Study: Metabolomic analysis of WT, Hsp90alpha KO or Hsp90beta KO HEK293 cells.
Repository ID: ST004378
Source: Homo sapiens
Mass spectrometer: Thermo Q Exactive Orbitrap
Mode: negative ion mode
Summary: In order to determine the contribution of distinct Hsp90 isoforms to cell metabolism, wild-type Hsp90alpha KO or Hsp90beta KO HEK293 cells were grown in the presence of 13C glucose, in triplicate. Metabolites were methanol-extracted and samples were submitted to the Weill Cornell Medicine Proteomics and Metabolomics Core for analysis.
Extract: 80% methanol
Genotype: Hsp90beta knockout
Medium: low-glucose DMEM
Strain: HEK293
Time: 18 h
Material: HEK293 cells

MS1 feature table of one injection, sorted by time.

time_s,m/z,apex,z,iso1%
773,145.009,9.8e4,-,-
773,99.045,5.9e4,-,-
773,159.103,5.7e4,-,-
773,101.036,4.7e4,-,-
773,484.986,4.4e4,-,-
773,169.051,4.2e4,-,-
773,424.076,4.0e4,-,-
773,338.066,3.7e4,-,-
774,289.033,3.5e5,1,14
774,630.824,1.1e5,-,-
774,187.098,9.4e4,-,-
774,573.968,7.6e4,-,-
774,161.036,6.2e4,-,-
774,327.070,5.6e4,-,-
774,414.886,5.3e4,-,-
774,225.062,5.3e4,-,-
774,128.031,3.7e4,-,-
774,114.003,3.3e4,-,-
776,480.982,4.5e5,1,17
776,483.992,6.4e4,-,-
776,131.045,6.4e4,-,-
776,401.015,5.6e4,-,-
776,194.962,5.1e4,-,-
776,154.928,3.9e4,-,-
776,502.030,3.6e4,-,-
776,168.067,3.5e4,-,-
777,74.025,3.0e5,-,-
777,485.999,1.8e5,-,-
777,124.007,1.1e5,-,-
777,294.872,5.4e4,-,-
777,578.960,4.8e4,-,-
778,532.842,1.7e5,-,-
778,379.955,1.6e5,-,-
778,477.932,8.2e4,-,-
778,280.983,6.8e4,-,-
778,308.058,4.4e4,-,-
778,88.012,3.6e4,-,-
780,281.978,5.3e5,-,-
780,187.012,3.4e5,-,-
780,284.988,1.3e5,-,-
